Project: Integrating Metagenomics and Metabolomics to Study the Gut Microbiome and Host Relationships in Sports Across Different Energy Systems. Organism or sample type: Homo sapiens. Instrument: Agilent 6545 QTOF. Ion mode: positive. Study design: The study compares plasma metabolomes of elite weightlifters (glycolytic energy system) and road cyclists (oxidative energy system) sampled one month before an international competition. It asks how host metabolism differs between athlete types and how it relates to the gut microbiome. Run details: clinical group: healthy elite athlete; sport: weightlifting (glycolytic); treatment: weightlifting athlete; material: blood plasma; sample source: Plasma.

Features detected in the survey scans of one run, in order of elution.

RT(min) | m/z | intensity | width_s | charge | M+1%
1.55 | 396.964 | 1.4e3 | 4 | - | -
1.59 | 87.924 | 1.6e3 | 9 | - | -
1.69 | 138.066 | 6.0e3 | 6 | - | -
1.69 | 163.062 | 1.5e3 | 7 | - | -
1.72 | 89.940 | 2.3e3 | 26 | - | -
1.75 | 75.945 | 3.1e3 | 6 | - | -
1.75 | 188.078 | 1.2e3 | 19 | - | -
1.77 | 180.088 | 4.9e3 | 9 | - | -
1.77 | 384.115 | 2.1e3 | 6 | - | -
1.77 | 99.967 | 1.3e3 | 331 | - | -
1.79 | 317.086 | 1.3e3 | 8 | - | -
1.79 | 176.074 | 1.3e3 | 4 | - | -
1.79 | 58.998 | 1.2e3 | 10 | - | -
1.80 | 56.942 | 1.3e3 | 10 | - | -
1.80 | 252.073 | 1.2e3 | 5 | - | -
1.82 | 924.015 | 3.9e3 | 342 | - | -
1.82 | 98.961 | 2.9e3 | 11 | - | -
1.82 | 177.087 | 1.2e3 | 8 | - | -
1.82 | 170.914 | 1.1e3 | 21 | - | -
1.84 | 67.998 | 1.4e3 | 11 | - | -
1.84 | 121.072 | 1.2e3 | 22 | - | -
1.87 | 232.155 | 8.4e3 | 7 | 1 | 18
1.87 | 100.112 | 2.7e3 | 6 | - | -
1.87 | 77.941 | 1.2e3 | 16 | - | -
1.88 | 109.052 | 2.4e3 | 6 | - | -
1.88 | 173.081 | 1.9e3 | 7 | - | -
1.90 | 73.938 | 1.3e3 | 12 | - | -
1.92 | 97.008 | 1.8e3 | 19 | - | -
1.92 | 134.060 | 1.4e3 | 5 | - | -
1.98 | 88.932 | 7.1e3 | 108 | - | -
1.98 | 98.060 | 4.7e3 | 6 | - | -
1.98 | 185.128 | 1.6e3 | 5 | - | -
2.00 | 143.118 | 1.8e3 | 7 | - | -
2.08 | 60.987 | 6.2e3 | 261 | - | -
2.08 | 88.952 | 1.4e3 | 87 | - | -
2.08 | 156.975 | 1.4e3 | 7 | - | -
2.08 | 118.098 | 1.3e3 | 49 | - | -
2.12 | 128.951 | 1.5e3 | 5 | - | -
2.13 | 97.076 | 1.4e3 | 9 | - | -
2.15 | 105.935 | 4.9e3 | 62 | - | -
2.15 | 98.060 | 1.6e3 | 8 | - | -
2.17 | 195.113 | 4.6e3 | 6 | 1 | 12
2.17 | 165.055 | 1.3e3 | 21 | - | -
2.20 | 331.052 | 1.4e3 | 18 | - | -
2.21 | 353.266 | 1.6e3 | 9 | - | -
2.23 | 73.945 | 6.0e3 | 81 | - | -
2.23 | 222.113 | 1.5e3 | 16 | - | -
2.26 | 106.942 | 2.8e3 | 52 | - | -
2.28 | 959.964 | 1.9e3 | 28 | - | -
2.30 | 97.952 | 1.5e3 | 9 | - | -
2.30 | 132.045 | 1.2e3 | 6 | - | -
2.33 | 56.050 | 1.6e3 | 6 | - | -
2.36 | 114.091 | 1.1e3 | 6 | - | -
2.36 | 184.075 | 1.1e3 | 4 | - | -
2.38 | 75.974 | 1.3e3 | 15 | - | -
2.45 | 77.039 | 3.2e3 | 7 | - | -
2.45 | 116.071 | 1.4e3 | 7 | - | -
2.46 | 189.088 | 7.8e3 | 5 | - | -
2.46 | 189.100 | 6.3e3 | 5 | - | -
2.46 | 127.054 | 5.2e3 | 5 | - | -
2.46 | 103.054 | 4.9e3 | 6 | - | -
2.46 | 463.106 | 4.1e3 | 4 | 1 | 30
2.46 | 189.111 | 3.7e3 | 5 | - | -
2.46 | 105.070 | 2.8e3 | 6 | - | -
2.46 | 140.050 | 2.8e3 | 5 | - | -
2.46 | 754.189 | 2.5e3 | 5 | 1 | 45
2.46 | 147.088 | 2.3e3 | 4 | - | -
2.46 | 157.076 | 2.3e3 | 6 | - | -
2.46 | 158.083 | 1.9e3 | 5 | - | -
2.46 | 227.079 | 1.9e3 | 5 | - | -
2.46 | 145.106 | 1.8e3 | 5 | - | -
2.46 | 160.108 | 1.8e3 | 8 | - | -
2.46 | 128.061 | 1.5e3 | 6 | - | -
2.46 | 147.097 | 1.3e3 | 5 | - | -
2.46 | 106.066 | 1.2e3 | 5 | - | -
2.48 | 116.049 | 5.3e3 | 5 | - | -
2.48 | 550.099 | 3.8e3 | 6 | 1 | 44
2.48 | 147.076 | 3.5e3 | 7 | - | -
2.48 | 409.187 | 3.1e3 | 5 | - | -
2.48 | 128.050 | 2.8e3 | 5 | - | -
2.48 | 141.057 | 2.6e3 | 5 | - | -
2.48 | 243.052 | 2.4e3 | 5 | - | -
2.48 | 637.235 | 2.2e3 | 4 | 1 | 30
2.48 | 91.054 | 1.3e3 | 4 | - | -
2.48 | 158.060 | 1.1e3 | 4 | - | -
2.50 | 132.102 | 5.2e3 | 6 | - | -
2.50 | 134.097 | 1.8e3 | 6 | - | -
2.51 | 98.952 | 1.2e3 | 12 | - | -
2.53 | 72.954 | 2.2e3 | 383 | - | -
2.53 | 67.999 | 1.3e3 | 9 | - | -
2.54 | 79.007 | 1.2e3 | 60 | - | -
2.56 | 959.965 | 2.1e3 | 22 | 1 | 28
2.58 | 55.935 | 3.4e3 | 43 | - | -
2.61 | 316.083 | 1.3e3 | 20 | - | -
2.63 | 117.935 | 1.7e3 | 17 | - | -
2.66 | 71.940 | 3.0e3 | 83 | - | -
2.66 | 132.101 | 1.9e3 | 5 | - | -
2.66 | 86.060 | 1.2e3 | 20 | - | -
2.68 | 261.145 | 3.1e3 | 4 | - | -
2.71 | 132.045 | 2.5e3 | 4 | - | -
2.71 | 72.946 | 2.4e3 | 115 | - | -
2.71 | 104.050 | 1.3e3 | 4 | - | -
2.71 | 72.961 | 1.2e3 | 527 | - | -
2.78 | 275.048 | 3.8e3 | 4 | - | -
2.78 | 173.039 | 1.2e3 | 6 | - | -
2.78 | 157.044 | 1.2e3 | 5 | - | -
2.79 | 102.092 | 2.9e3 | 16 | - | -
2.79 | 113.964 | 2.4e3 | 10 | - | -
2.79 | 123.117 | 1.2e3 | 34 | - | -
2.79 | 195.121 | 1.1e3 | 10 | - | -
2.81 | 485.360 | 1.6e3 | 20 | 1 | 47
2.83 | 302.196 | 1.5e3 | 21 | - | -
2.84 | 244.155 | 1.9e3 | 5 | - | -
2.89 | 102.055 | 1.7e3 | 6 | - | -
2.91 | 134.060 | 2.9e3 | 5 | - | -
2.91 | 132.045 | 1.9e3 | 6 | - | -
2.91 | 133.052 | 1.6e3 | 5 | - | -
2.92 | 56.943 | 1.2e3 | 13 | - | -
2.96 | 146.060 | 4.4e3 | 4 | - | -
2.96 | 118.066 | 2.8e3 | 4 | - | -
2.96 | 144.081 | 2.5e3 | 4 | - | -
2.97 | 71.949 | 1.2e3 | 28 | - | -
3.01 | 128.951 | 1.3e3 | 9 | - | -
3.01 | 293.120 | 1.2e3 | 7 | - | -
3.02 | 197.129 | 4.8e3 | 3 | - | -
3.02 | 120.081 | 1.9e3 | 5 | - | -
3.07 | 73.938 | 1.2e3 | 31 | - | -
3.12 | 246.170 | 6.0e3 | 5 | - | -
3.12 | 187.097 | 1.8e3 | 5 | - | -
3.14 | 173.039 | 1.7e3 | 4 | - | -
3.16 | 165.055 | 1.3e3 | 5 | - | -
3.17 | 110.071 | 3.7e3 | 4 | - | -
3.17 | 123.042 | 3.2e3 | 3 | - | -
3.20 | 160.072 | 1.8e3 | 7 | - | -
3.20 | 99.958 | 1.5e3 | 156 | - | -
3.22 | 95.049 | 1.3e3 | 4 | - | -
3.24 | 187.097 | 3.5e3 | 4 | - | -
3.24 | 105.045 | 2.7e3 | 4 | - | -
3.25 | 102.092 | 3.0e3 | 11 | - | -
3.25 | 293.193 | 1.2e3 | 8 | - | -
3.29 | 202.108 | 3.9e3 | 9 | 1 | 14
3.29 | 123.117 | 2.5e3 | 9 | - | -
3.29 | 193.140 | 1.4e3 | 11 | - | -
3.29 | 302.197 | 1.3e3 | 9 | - | -
3.30 | 97.953 | 1.2e3 | 7 | - | -
3.32 | 147.077 | 2.5e3 | 5 | - | -
3.34 | 303.074 | 3.1e3 | 4 | - | -
3.34 | 265.119 | 2.8e3 | 4 | - | -
3.34 | 136.076 | 2.7e3 | 4 | - | -
3.34 | 129.066 | 1.4e3 | 4 | - | -
3.37 | 225.131 | 1.3e3 | 9 | - | -
3.39 | 72.946 | 2.3e3 | 83 | - | -
3.40 | 106.943 | 2.2e3 | 12 | - | -
3.42 | 156.975 | 1.5e3 | 6 | - | -
3.42 | 116.973 | 1.5e3 | 15 | - | -
3.44 | 122.054 | 1.5e3 | 9 | - | -
3.44 | 67.998 | 1.4e3 | 11 | - | -
3.45 | 120.081 | 1.5e3 | 3 | - | -
3.47 | 340.260 | 1.9e3 | 19 | - | -
3.49 | 174.185 | 2.1e3 | 22 | 1 | 13
3.52 | 959.964 | 1.2e3 | 35 | - | -
3.55 | 114.128 | 1.7e3 | 4 | - | -
3.57 | 116.975 | 1.3e3 | 10 | - | -
3.62 | 599.390 | 1.2e3 | 7 | - | -
3.67 | 280.154 | 5.8e3 | 3 | - | -
3.67 | 70.942 | 2.1e3 | 25 | - | -
3.67 | 371.227 | 1.7e3 | 9 | - | -
3.67 | 388.254 | 1.5e3 | 7 | - | -
3.68 | 685.392 | 1.4e3 | 8 | 1 | 46
3.70 | 121.072 | 1.5e3 | 320 | - | -
3.72 | 100.956 | 1.3e3 | 8 | - | -
3.75 | 118.943 | 1.3e3 | 7 | - | -
3.75 | 156.974 | 1.1e3 | 12 | - | -
3.77 | 347.016 | 1.3e3 | 21 | - | -
3.80 | 346.010 | 2.9e3 | 8 | - | -
3.80 | 173.108 | 1.7e3 | 7 | - | -
3.82 | 599.391 | 2.9e3 | 6 | 1 | 31
3.83 | 102.092 | 2.7e3 | 5 | - | -
3.88 | 67.998 | 1.4e3 | 17 | - | -
3.90 | 432.281 | 3.6e3 | 6 | - | -
3.90 | 415.255 | 1.7e3 | 6 | - | -
3.93 | 119.061 | 1.6e3 | 5 | - | -
3.95 | 212.118 | 3.1e3 | 5 | - | -
3.95 | 353.267 | 1.2e3 | 13 | - | -
3.96 | 97.953 | 1.3e3 | 12 | - | -
4.05 | 303.023 | 1.2e3 | 17 | - | -
4.06 | 73.938 | 1.2e3 | 9 | - | -
4.13 | 476.307 | 4.7e3 | 4 | - | -
4.13 | 459.278 | 1.7e3 | 4 | - | -
4.18 | 699.406 | 4.0e3 | 7 | 1 | 40
4.18 | 769.352 | 2.7e3 | 4 | 2 | 55
4.18 | 120.081 | 1.4e3 | 6 | - | -
4.20 | 97.953 | 1.4e3 | 8 | - | -
4.21 | 123.117 | 1.2e3 | 6 | - | -
4.23 | 453.344 | 7.2e3 | 6 | 1 | 32
4.24 | 733.331 | 8.5e3 | 4 | 2 | 85
4.24 | 55.935 | 2.8e3 | 7 | - | -
4.24 | 118.097 | 1.2e3 | 83 | - | -
4.28 | 75.974 | 1.3e3 | 8 | - | -
4.28 | 117.935 | 1.1e3 | 5 | - | -
4.31 | 959.965 | 1.2e3 | 30 | - | -
4.33 | 520.333 | 5.4e3 | 4 | 1 | 26
4.34 | 105.070 | 1.2e3 | 6 | - | -
4.36 | 99.959 | 1.2e3 | 10 | - | -
4.36 | 84.937 | 1.1e3 | 18 | - | -
4.39 | 87.924 | 1.3e3 | 13 | - | -
4.46 | 119.089 | 1.5e3 | 5 | - | -
4.46 | 102.947 | 1.3e3 | 22 | - | -
4.48 | 120.081 | 1.3e3 | 9 | - | -
4.49 | 564.360 | 5.3e3 | 3 | 1 | 30
4.51 | 109.101 | 8.2e3 | 4 | - | -
4.51 | 85.945 | 2.1e3 | 8 | - | -
4.56 | 460.275 | 2.3e3 | 4 | - | -
4.56 | 97.008 | 2.1e3 | 5 | - | -
4.57 | 72.946 | 2.0e3 | 23 | - | -
4.61 | 247.091 | 1.2e3 | 8 | - | -
4.62 | 130.065 | 6.3e3 | 4 | - | -
4.62 | 160.075 | 1.7e3 | 4 | - | -
4.62 | 118.065 | 1.3e3 | 6 | - | -
4.66 | 608.385 | 3.6e3 | 4 | - | -
4.67 | 566.428 | 8.3e3 | 5 | 1 | 44
4.67 | 118.943 | 1.2e3 | 21 | - | -
4.72 | 239.092 | 7.3e3 | 4 | - | -
4.72 | 304.213 | 5.2e3 | 7 | - | -
4.72 | 193.086 | 4.9e3 | 4 | - | -
4.72 | 179.070 | 4.8e3 | 4 | - | -
4.72 | 165.055 | 1.3e3 | 25 | - | -
4.74 | 56.942 | 1.2e3 | 13 | - | -
4.76 | 504.303 | 1.7e3 | 4 | - | -
4.76 | 77.941 | 1.2e3 | 8 | - | -
4.77 | 430.243 | 1.6e3 | 5 | - | -
4.77 | 102.013 | 1.2e3 | 32 | - | -
4.81 | 149.045 | 2.6e3 | 5 | - | -
4.81 | 151.025 | 2.5e3 | 5 | - | -
4.81 | 652.411 | 2.2e3 | 4 | - | -
4.81 | 99.958 | 1.6e3 | 99 | - | -
4.89 | 400.220 | 1.5e3 | 4 | - | -
4.95 | 548.327 | 3.1e3 | 4 | 1 | 27
4.95 | 243.007 | 1.2e3 | 7 | - | -
4.99 | 67.998 | 1.7e3 | 14 | - | -
5.00 | 679.512 | 3.6e3 | 6 | 1 | 58
5.10 | 592.353 | 3.0e3 | 5 | - | -
5.12 | 444.246 | 2.0e3 | 4 | - | -
5.15 | 959.962 | 1.2e3 | 32 | - | -
5.17 | 98.951 | 1.1e3 | 7 | - | -
5.22 | 102.013 | 1.5e3 | 10 | - | -
5.25 | 636.382 | 4.0e3 | 3 | 1 | 21
5.27 | 98.994 | 2.5e3 | 14 | - | -
5.27 | 346.009 | 2.3e3 | 8 | - | -
5.27 | 131.068 | 2.0e3 | 4 | - | -
5.27 | 103.054 | 1.5e3 | 6 | - | -
5.32 | 89.940 | 2.3e3 | 13 | - | -
5.32 | 99.012 | 1.4e3 | 12 | - | -
5.32 | 77.941 | 1.3e3 | 14 | - | -
5.33 | 488.270 | 3.5e3 | 4 | 1 | 28
5.38 | 601.266 | 3.6e3 | 4 | 1 | 37
5.40 | 102.091 | 1.6e3 | 33 | - | -
5.43 | 485.356 | 1.2e3 | 6 | - | -
5.45 | 112.099 | 1.5e3 | 11 | - | -
5.47 | 227.128 | 1.8e3 | 6 | - | -
5.52 | 532.297 | 4.3e3 | 5 | - | -
5.53 | 135.044 | 5.4e3 | 87 | - | -
5.53 | 299.139 | 3.7e3 | 4 | - | -
5.53 | 286.131 | 2.7e3 | 4 | - | -
5.53 | 293.138 | 2.0e3 | 4 | - | -
5.53 | 287.138 | 1.6e3 | 4 | - | -
5.68 | 576.322 | 5.2e3 | 4 | - | -
5.70 | 117.935 | 1.2e3 | 26 | - | -
5.70 | 58.998 | 1.2e3 | 19 | - | -
5.73 | 363.217 | 1.8e3 | 4 | - | -
5.80 | 97.007 | 1.5e3 | 10 | - | -
5.80 | 97.953 | 1.1e3 | 15 | - | -
5.81 | 116.977 | 1.3e3 | 6 | - | -
5.83 | 620.349 | 5.7e3 | 4 | 1 | 33
5.89 | 286.202 | 2.8e3 | 4 | - | -
5.89 | 118.098 | 1.2e3 | 43 | - | -
5.94 | 331.206 | 2.9e3 | 4 | - | -
5.96 | 310.202 | 4.2e3 | 4 | - | -
5.96 | 664.375 | 3.3e3 | 4 | 1 | 29
6.01 | 133.065 | 2.0e3 | 6 | - | -
6.01 | 416.355 | 1.6e3 | 3 | - | -
6.01 | 121.101 | 1.3e3 | 7 | - | -
6.03 | 72.946 | 2.4e3 | 122 | - | -
6.03 | 300.218 | 1.9e3 | 4 | - | -
6.06 | 89.940 | 2.2e3 | 11 | - | -
6.08 | 708.400 | 1.3e3 | 5 | 1 | 37
6.09 | 67.935 | 1.2e3 | 8 | - | -
6.19 | 117.935 | 1.3e3 | 13 | - | -
6.21 | 130.065 | 4.6e3 | 5 | - | -
6.21 | 273.222 | 3.2e3 | 5 | - | -
6.21 | 615.245 | 2.5e3 | 3 | - | -
6.21 | 255.211 | 2.3e3 | 4 | - | -
6.21 | 346.009 | 1.9e3 | 15 | - | -
6.21 | 105.070 | 1.6e3 | 5 | - | -
6.23 | 119.088 | 1.2e3 | 11 | - | -
6.29 | 251.127 | 1.2e3 | 5 | - | -
6.31 | 121.064 | 3.4e3 | 10 | - | -
6.31 | 327.196 | 2.9e3 | 4 | - | -
6.32 | 207.175 | 1.4e3 | 6 | - | -
6.34 | 229.144 | 3.3e3 | 4 | - | -
6.34 | 255.211 | 1.9e3 | 5 | - | -
6.36 | 361.201 | 5.6e3 | 3 | - | -
6.37 | 107.085 | 1.3e3 | 5 | - | -
6.39 | 165.055 | 1.5e3 | 10 | - | -
6.41 | 310.202 | 3.0e3 | 4 | - | -
6.44 | 332.244 | 4.3e3 | 4 | - | -
6.52 | 70.942 | 2.1e3 | 12 | - | -
6.56 | 109.101 | 1.4e3 | 14 | - | -
6.57 | 312.218 | 2.5e3 | 4 | - | -
6.57 | 346.012 | 1.4e3 | 12 | - | -
6.60 | 389.123 | 2.6e3 | 5 | - | -
6.60 | 197.081 | 1.3e3 | 3 | - | -
6.60 | 186.100 | 1.2e3 | 10 | - | -
6.62 | 97.953 | 1.4e3 | 4 | - | -
6.65 | 302.233 | 5.9e3 | 4 | - | -
6.67 | 221.191 | 3.2e3 | 8 | - | -
6.67 | 330.229 | 1.3e3 | 5 | - | -
6.69 | 299.140 | 1.5e3 | 4 | - | -
6.70 | 185.096 | 5.3e3 | 10 | - | -
6.70 | 106.992 | 2.8e3 | 10 | - | -
6.74 | 312.217 | 2.6e3 | 4 | - | -
6.75 | 102.947 | 1.8e3 | 8 | - | -
6.82 | 157.049 | 2.6e3 | 5 | - | -
6.84 | 299.110 | 2.0e3 | 6 | - | -
6.87 | 157.006 | 1.2e3 | 7 | - | -
6.90 | 270.280 | 1.7e3 | 4 | - | -
6.92 | 585.373 | 1.2e3 | 14 | - | -
6.93 | 299.140 | 1.2e3 | 5 | - | -
6.93 | 102.091 | 1.2e3 | 15 | - | -
6.98 | 253.195 | 6.9e3 | 4 | - | -
6.98 | 505.146 | 2.5e3 | 5 | - | -
6.98 | 423.093 | 2.0e3 | 4 | - | -
6.98 | 121.101 | 2.0e3 | 5 | - | -
6.98 | 213.164 | 1.9e3 | 4 | - | -
6.98 | 351.162 | 1.8e3 | 3 | - | -
6.98 | 270.198 | 1.8e3 | 5 | - | -
6.98 | 466.119 | 1.6e3 | 4 | - | -
6.98 | 473.196 | 1.4e3 | 3 | - | -
6.98 | 209.154 | 1.3e3 | 6 | - | -
6.98 | 133.101 | 1.2e3 | 7 | - | -
7.00 | 464.120 | 3.2e3 | 4 | - | -
7.00 | 72.946 | 1.7e3 | 12 | - | -
7.00 | 343.135 | 1.5e3 | 5 | - | -
7.00 | 122.054 | 1.5e3 | 12 | - | -
7.00 | 159.117 | 1.3e3 | 4 | - | -
7.02 | 67.999 | 1.3e3 | 8 | - | -
7.08 | 109.101 | 3.0e3 | 4 | - | -
7.08 | 99.958 | 1.3e3 | 124 | - | -
7.13 | 302.233 | 1.4e3 | 4 | - | -
7.17 | 226.180 | 4.8e3 | 4 | - | -
7.17 | 107.086 | 1.5e3 | 6 | - | -
7.17 | 222.112 | 1.4e3 | 15 | - | -
7.18 | 198.185 | 4.6e3 | 4 | - | -
7.18 | 181.158 | 1.2e3 | 5 | - | -
7.20 | 255.210 | 1.2e3 | 6 | - | -
7.22 | 461.290 | 1.6e3 | 6 | - | -
7.22 | 119.088 | 1.2e3 | 22 | - | -
7.23 | 358.260 | 1.9e3 | 5 | - | -
7.25 | 255.159 | 3.1e3 | 4 | - | -
7.28 | 283.242 | 5.6e3 | 4 | - | -
7.28 | 347.222 | 2.7e3 | 4 | - | -
7.28 | 72.946 | 2.2e3 | 128 | - | -
7.28 | 301.254 | 1.7e3 | 4 | - | -
7.28 | 465.322 | 1.4e3 | 7 | - | -
7.30 | 338.234 | 1.2e3 | 9 | - | -
7.35 | 233.129 | 2.1e3 | 4 | - | -
7.35 | 105.034 | 1.8e3 | 5 | - | -
7.35 | 149.060 | 1.8e3 | 5 | - | -
7.36 | 77.039 | 1.9e3 | 8 | - | -
7.38 | 140.068 | 1.5e3 | 4 | - | -
7.41 | 777.692 | 2.8e3 | 4 | - | -
7.41 | 116.973 | 1.3e3 | 25 | - | -
7.46 | 77.941 | 1.5e3 | 15 | - | -
7.46 | 255.210 | 1.3e3 | 5 | - | -
7.46 | 385.310 | 1.2e3 | 3 | - | -
7.50 | 246.153 | 2.8e3 | 8 | - | -
7.50 | 163.075 | 1.2e3 | 8 | - | -
7.51 | 414.301 | 2.7e3 | 6 | - | -
7.53 | 512.269 | 3.7e3 | 5 | 1 | 27
7.56 | 257.227 | 3.2e3 | 4 | - | -
7.56 | 737.400 | 2.4e3 | 10 | - | -
7.56 | 805.061 | 1.4e3 | 13 | - | -
7.56 | 165.054 | 1.3e3 | 13 | - | -
7.56 | 804.812 | 1.3e3 | 9 | - | -
7.58 | 829.698 | 8.5e3 | 10 | - | -
7.58 | 829.823 | 5.5e3 | 15 | - | -
7.58 | 948.081 | 5.4e3 | 9 | - | -
7.58 | 947.940 | 3.7e3 | 12 | 1 | 27
7.58 | 948.654 | 2.4e3 | 14 | - | -
7.58 | 663.963 | 1.8e3 | 7 | - | -
7.58 | 947.795 | 1.7e3 | 18 | - | -
7.58 | 639.188 | 1.7e3 | 4 | - | -
7.58 | 607.255 | 1.7e3 | 4 | - | -
7.58 | 919.924 | 1.6e3 | 15 | - | -
7.58 | 663.761 | 1.2e3 | 13 | 2 | 107
7.59 | 829.949 | 5.4e3 | 11 | - | -
7.59 | 829.573 | 5.4e3 | 7 | 2 | 68
7.59 | 299.139 | 4.3e3 | 5 | - | -
7.59 | 568.244 | 3.5e3 | 4 | - | -
7.59 | 948.368 | 3.3e3 | 15 | - | -
